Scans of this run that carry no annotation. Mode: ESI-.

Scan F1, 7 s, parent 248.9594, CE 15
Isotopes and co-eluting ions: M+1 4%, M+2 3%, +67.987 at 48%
# mass	rel. int.
58.9384	49
88.0768	100
125.8956	34
145.8107	32
152.9178	36
180.1793	32
182.9886	38
185.0260	92

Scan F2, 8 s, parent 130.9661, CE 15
# mass	rel. int.
85.5614	100

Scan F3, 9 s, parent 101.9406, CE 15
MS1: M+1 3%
# mass	rel. int.
63.6652	100

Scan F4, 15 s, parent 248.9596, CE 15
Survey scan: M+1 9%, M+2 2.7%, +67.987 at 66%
# mass	rel. int.
54.1371	61
228.9887	100

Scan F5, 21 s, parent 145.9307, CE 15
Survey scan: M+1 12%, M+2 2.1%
# mass	rel. int.
99.9248	100

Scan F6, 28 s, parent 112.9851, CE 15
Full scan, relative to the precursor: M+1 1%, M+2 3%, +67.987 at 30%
# mass	rel. int.
96.9305	100

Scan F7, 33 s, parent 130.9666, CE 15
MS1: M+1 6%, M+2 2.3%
# mass	rel. int.
129.8697	100

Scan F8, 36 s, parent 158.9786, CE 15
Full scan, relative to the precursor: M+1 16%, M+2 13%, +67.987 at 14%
# mass	rel. int.
70.9977	54
73.0639	100

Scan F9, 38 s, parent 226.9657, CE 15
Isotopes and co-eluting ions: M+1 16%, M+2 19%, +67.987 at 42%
# mass	rel. int.
59.0218	8
67.9169	14
70.9986	57
77.9866	10
84.0410	7
86.9937	14
87.9055	8
92.0675	9
114.9881	100
115.0586	10
115.9902	11
123.8594	12
129.8647	7
130.9867	6
135.9133	13
135.9175	10
136.0676	14
136.9219	21
136.9263	10
143.9888	7
144.8233	8
145.9551	4
152.9149	19
158.7976	5
158.9789	8
160.9759	9
166.0722	5
176.7884	8
180.9127	7
186.1389	9
188.1407	6
191.2100	6
205.8312	6
213.1141	5
219.0406	8
221.9859	12

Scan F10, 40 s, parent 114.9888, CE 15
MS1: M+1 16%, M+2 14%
# mass	rel. int.
113.4498	100

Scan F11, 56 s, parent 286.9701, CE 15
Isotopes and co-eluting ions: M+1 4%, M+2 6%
# mass	rel. int.
67.0177	3
95.9312	3
96.0207	16
96.9596	3
97.9459	2
103.9214	4
111.0211	5
115.9186	4
116.0735	3
124.0156	15
127.8694	2
127.9188	2
127.9583	8
143.9494	3
146.0527	2
149.8978	2
155.9496	5
167.0215	100
168.0235	10
192.0711	3
192.1013	3
197.9631	3
200.9201	4
253.0868	6
254.0863	4

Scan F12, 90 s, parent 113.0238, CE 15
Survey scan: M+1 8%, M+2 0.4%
# mass	rel. int.
68.2323	100

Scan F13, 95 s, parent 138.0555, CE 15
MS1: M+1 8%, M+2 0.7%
# mass	rel. int.
55.9456	35
57.9885	69
66.0407	45
73.9221	53
81.1091	35
92.0612	39
101.0003	46
108.0439	96
120.0486	35
136.0159	31
138.0593	100

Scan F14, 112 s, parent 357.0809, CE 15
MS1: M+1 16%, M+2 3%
# mass	rel. int.
66.0095	6
87.0377	8
93.0319	7
99.0109	10
106.0268	6
127.0476	24
127.0521	9
131.0462	11
133.0176	15
137.0615	24
138.0595	8
139.0693	9
144.0479	8
145.0605	100
151.0403	21
154.0138	11
157.0116	8
166.0285	19
166.0350	7
178.0723	24
179.0565	15
180.0625	9
181.0461	10
183.0535	9
192.0873	12
195.0514	45
200.0696	9
202.0477	8
212.9865	7
258.9773	8
273.0298	7
279.0968	28
280.0996	9
280.1060	9
311.1134	11
343.1335	9

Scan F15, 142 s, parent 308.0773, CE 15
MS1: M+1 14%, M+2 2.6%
# mass	rel. int.
79.9586	19
84.0451	18
96.9617	18
97.0453	19
112.0765	26
132.0436	100
132.0488	14
141.0034	20
144.0476	16
145.0589	9
145.0636	35
147.0437	16
155.0365	17
158.0581	14
175.0277	28
179.8831	30
199.1152	59
212.0027	18
217.0701	16
223.0632	14
231.0765	20
231.9707	26
232.0952	18
246.2741	20
258.1144	15
258.9883	31
267.9372	52

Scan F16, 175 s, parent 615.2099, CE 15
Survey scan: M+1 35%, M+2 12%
# mass	rel. int.
79.9565	2
80.9640	2
107.0504	6
187.0072	100
188.0096	13
189.0037	5
377.0843	10
378.0899	4
397.0049	3
457.0405	4

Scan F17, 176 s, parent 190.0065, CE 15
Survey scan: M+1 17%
# mass	rel. int.
93.0345	70
107.0502	100
108.0540	23
109.0552	7
121.0309	5
150.0564	35

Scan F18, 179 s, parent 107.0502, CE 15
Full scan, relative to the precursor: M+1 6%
# mass	rel. int.
92.0265	14
107.0494	100

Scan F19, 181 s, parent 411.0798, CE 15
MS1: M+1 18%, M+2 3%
# mass	rel. int.
55.9009	3
79.9596	5
89.0303	3
93.0342	18
94.0387	5
107.0504	8
113.0223	5
118.0304	5
121.0274	10
123.0469	6
124.0866	3
149.0461	4
149.0503	7
150.0553	100
151.0590	4
152.1198	3
157.8293	2
157.9925	3
173.8494	2
176.9629	2
187.0065	26
194.0463	83
195.0500	9
196.8697	4
198.0167	10
201.1772	3
203.0009	3
204.0000	3
209.2614	4
216.0277	45
217.0285	3
241.9375	2
335.8860	3
337.2362	4
349.4325	6
366.6774	3

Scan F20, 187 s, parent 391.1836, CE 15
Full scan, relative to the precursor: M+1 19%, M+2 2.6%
# mass	rel. int.
74.0227	7
107.0514	10
122.9765	7
140.1084	16
148.0489	7
149.0562	8
150.0587	17
151.0778	9
165.1061	9
172.0382	15
175.0766	8
184.0981	100
185.1012	7
187.0080	33
187.0387	6
187.0836	16
191.0002	9
197.0537	8
219.0654	19
238.0855	7
239.0389	7
240.2420	7
259.1491	9
262.7225	10
271.1066	7
275.0586	7
277.8357	13
290.1978	10
301.0697	12
305.2145	7
312.1227	30
313.0674	9
348.0599	8
349.0321	6
349.2031	20
391.1818	13

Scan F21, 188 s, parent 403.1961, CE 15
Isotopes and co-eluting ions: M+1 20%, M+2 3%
# mass	rel. int.
72.9936	7
85.0294	18
101.0225	8
113.0262	16
114.0305	6
115.0770	6
116.9290	6
157.9680	10
180.0284	6
182.0879	6
184.0987	8
208.1050	6
210.1156	7
214.0719	5
216.0234	8
225.0996	6
228.0653	7
228.8873	6
229.0979	9
238.0901	8
256.0975	6
273.9799	6
291.0159	6
303.3286	16
308.3125	7
309.9228	7
317.0862	5
326.1515	10
334.1378	18
364.0904	7
366.3048	6
376.2075	13
377.3365	8
384.1335	6
385.1904	9
403.1944	100

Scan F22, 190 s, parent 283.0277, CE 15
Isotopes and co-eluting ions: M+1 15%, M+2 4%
# mass	rel. int.
118.0391	2
145.0277	3
146.0413	2
159.0460	8
160.0530	58
161.0558	8
161.0618	4
173.0213	5
185.0596	2
185.0638	3
188.0471	48
189.0512	6
190.0526	2
198.0204	2
203.0710	100
204.0764	15
283.0260	2

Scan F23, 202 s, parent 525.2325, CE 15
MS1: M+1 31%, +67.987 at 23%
# mass	rel. int.
85.0291	3
113.0240	5
175.0218	2
319.1917	4
349.2009	100
350.2042	29
351.2109	2
369.7900	2
474.5262	2
525.2278	13

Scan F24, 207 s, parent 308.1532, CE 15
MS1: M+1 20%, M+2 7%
# mass	rel. int.
60.9273	5
87.9097	5
99.0807	19
101.9431	7
107.0492	10
124.0095	13
135.0829	6
137.0236	9
172.8396	9
174.9559	7
175.0119	8
178.0162	7
184.9933	11
188.9517	15
189.0936	6
197.0231	6
200.0438	11
203.1029	11
204.0285	8
207.8604	6
208.8626	7
214.0641	24
214.0731	10
216.0412	15
219.1138	7
223.0576	16
227.0784	10
229.0892	33
230.0926	6
231.0769	14
235.9661	6
253.0726	7
262.0761	10
290.1456	5
300.2850	12
308.1516	100

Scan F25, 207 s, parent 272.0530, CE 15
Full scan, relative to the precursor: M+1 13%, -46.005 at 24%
# mass	rel. int.
71.0497	60
95.0170	58
97.0651	37
106.0432	43
107.0497	57
123.0094	45
139.0364	45
142.0663	100
147.0489	36
149.0605	51
158.0625	36
159.0616	38
163.0406	38
163.0796	49
175.0785	72
177.0562	64
183.0602	36
184.0193	35
185.0610	42
191.0395	40
193.0510	45
193.0863	79
193.1228	58
194.0894	36
195.0668	91
195.1068	64
204.0660	49
208.8661	72
214.0860	42
216.0697	38
226.1782	49
226.9962	42
229.0859	57
230.0962	83
230.1195	45
258.0522	58

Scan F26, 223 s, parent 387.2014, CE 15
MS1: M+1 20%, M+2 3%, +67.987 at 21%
# mass	rel. int.
83.0039	24
113.0216	30
135.0804	32
137.0252	35
139.9020	25
149.9033	48
150.0552	33
161.0493	43
176.0697	62
179.0677	26
187.0061	24
187.0402	37
195.1393	25
202.0495	61
207.0645	54
211.1326	43
215.0704	25
221.0230	29
227.8822	46
232.0700	30
245.0861	25
245.8841	28
246.8684	26
252.0453	62
254.0517	25
259.0795	30
266.0582	30
284.0996	23
288.0873	24
313.9672	25
323.0888	44
327.1239	23
327.1302	47
341.1007	54
345.1137	27
387.2009	100

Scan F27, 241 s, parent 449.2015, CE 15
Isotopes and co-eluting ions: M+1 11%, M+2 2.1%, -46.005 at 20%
# mass	rel. int.
72.9787	31
107.0469	41
113.0259	93
119.0501	75
151.0045	31
194.8901	54
203.9884	49
205.0697	60
219.0597	34
226.8746	46
230.0535	67
231.0323	37
241.0881	54
244.9563	43
250.0292	34
256.0703	47
271.0959	37
272.0399	67
272.0645	98
272.0935	34
272.1010	57
277.1003	36
308.9749	51
316.0258	40
337.0782	64
352.9681	41
355.1485	49
355.1656	33
360.2255	50
362.7700	39
363.1027	73
373.1291	39
387.1060	46
390.1494	36
408.0368	61
449.2082	100

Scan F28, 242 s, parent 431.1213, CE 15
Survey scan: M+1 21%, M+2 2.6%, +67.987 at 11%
# mass	rel. int.
83.9331	3
85.0286	4
103.0570	7
130.0635	4
131.0706	5
132.0825	6
134.9566	6
151.1720	4
153.9751	4
155.9373	4
160.0769	92
161.0766	4
163.0361	5
166.0143	4
188.0327	4
204.0668	100
205.0697	22
208.0137	4
218.2562	4
220.9825	3
226.0451	6
227.0517	4
228.0645	5
237.1970	7
251.8754	5
254.7734	3
254.8859	8
255.1585	9
255.9225	5
269.8868	4
277.0551	5
296.0949	3
303.8495	5
340.7405	5
364.1865	4
431.1216	10

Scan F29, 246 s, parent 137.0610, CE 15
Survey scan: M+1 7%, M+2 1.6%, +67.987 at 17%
# mass	rel. int.
122.0381	100

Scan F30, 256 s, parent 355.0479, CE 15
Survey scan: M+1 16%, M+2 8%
# mass	rel. int.
79.9582	8
81.0343	8
115.0550	6
142.9335	5
146.0361	9
147.0457	28
147.0501	11
160.0537	10
166.8192	6
173.0605	18
174.0687	8
177.0572	5
183.0108	5
187.0770	17
188.0475	36
188.0787	5
199.0736	9
200.0449	13
201.0531	16
202.0572	6
203.0688	31
214.0653	6
215.0681	14
216.0759	24
216.0832	9
232.1103	6
250.8420	6
260.0725	5
269.0486	5
274.0802	9
275.0884	32
275.0938	100
276.0966	25
289.0782	7
297.1131	7
355.0443	16

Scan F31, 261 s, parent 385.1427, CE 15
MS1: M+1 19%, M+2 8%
# mass	rel. int.
72.0450	3
186.1292	8
216.1751	4
243.8813	2
245.8806	2
259.1807	100
260.1833	12
261.1850	5
385.1435	14

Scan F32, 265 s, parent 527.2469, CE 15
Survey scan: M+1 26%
# mass	rel. int.
319.1903	100
320.1938	21
321.1956	2
321.2018	6
322.2074	2
333.2053	3
527.2478	3

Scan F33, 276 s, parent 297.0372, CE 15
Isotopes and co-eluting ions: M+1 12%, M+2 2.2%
# mass	rel. int.
84.0130	9
93.0342	70
120.0234	5
137.0250	100
138.0713	5
171.0848	6
188.0506	4
202.9943	5
211.0388	14
217.0863	13
218.0842	6
255.0230	5

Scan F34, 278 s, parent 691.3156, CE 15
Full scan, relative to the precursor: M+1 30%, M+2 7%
# mass	rel. int.
113.0245	2
345.1549	100
346.1582	16
347.1602	3
514.2831	5
515.2849	2
691.3158	3

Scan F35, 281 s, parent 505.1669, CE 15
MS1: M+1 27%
# mass	rel. int.
71.0152	70
93.0346	43
135.0080	52
138.9991	27
145.9299	39
145.9365	32
163.8707	64
187.0032	60
193.0571	29
235.0969	83
247.1236	36
249.1149	100
265.1434	51
267.1207	66
269.2212	36
270.0916	36
274.1385	43
275.2546	29
279.7828	27
285.1836	38
286.1101	42
302.0645	44
315.0862	48
329.1595	56
332.1183	83
341.8000	30
345.1510	57
347.0827	31
351.8882	30
351.9792	27
379.7823	29
428.0782	35
442.1781	40
458.0582	31
458.0859	30
505.1702	40

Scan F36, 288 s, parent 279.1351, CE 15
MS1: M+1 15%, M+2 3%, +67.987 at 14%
# mass	rel. int.
66.0349	5
80.0511	4
80.9645	9
108.0461	100
110.0490	5
127.0514	4
128.0736	4
144.0471	4
145.0912	10
151.8072	10
177.0546	4
178.0371	6
181.0851	4
198.9083	7
207.8326	4
214.0622	4
237.1225	31
238.1273	6
242.9302	4
279.1386	3

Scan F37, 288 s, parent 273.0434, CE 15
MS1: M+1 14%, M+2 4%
# mass	rel. int.
107.0499	12
109.0308	4
135.0452	24
136.0461	12
136.0502	9
136.0748	3
136.9381	6
137.0263	4
149.0618	6
151.0836	7
163.0406	100
164.0445	16
167.1440	4
172.0613	4
173.0577	4
174.8966	3
178.0638	54
178.2211	9
179.0691	17
185.0411	6
193.0493	5
193.0847	34
208.8693	3
210.8740	4
213.1500	4
224.0347	4
258.1334	5
259.0637	6
267.8305	3

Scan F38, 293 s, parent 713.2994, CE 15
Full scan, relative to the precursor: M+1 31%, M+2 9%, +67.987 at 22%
# mass	rel. int.
75.0090	3
85.0292	2
113.0237	3
345.1553	100
346.1580	20
713.2984	90

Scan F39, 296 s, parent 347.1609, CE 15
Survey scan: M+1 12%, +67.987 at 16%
# mass	rel. int.
69.0331	20
73.9982	54
86.0327	40
113.0258	38
114.0278	100
116.0077	35
128.8739	17
131.0233	46
159.0168	20
163.0101	27
189.0893	28
210.0208	28
235.0339	41
236.1378	30
240.1627	26
245.8320	18
245.8984	27
260.8284	20
286.1264	14
286.1339	25
302.7819	18
303.1221	27

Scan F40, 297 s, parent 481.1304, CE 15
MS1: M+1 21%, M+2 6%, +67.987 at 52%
# mass	rel. int.
85.0292	14
116.0124	10
168.9981	10
173.8732	31
204.0630	11
228.0524	12
229.0461	10
233.8585	23
239.0780	17
256.1417	10
257.0363	20
261.8840	13
264.8419	10
273.1077	13
279.0509	13
279.0897	14
299.7932	15
300.0580	11
327.1401	14
328.0937	13
330.0987	27
333.1777	12
345.1513	40
345.1574	100
346.1607	22
367.1312	11
388.8120	11
399.1139	20
404.1794	10
412.2004	10
413.1415	18
413.1528	21
413.2112	16
413.2210	14
463.2388	11
467.0712	13

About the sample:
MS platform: Waters SYNAPT G2-S
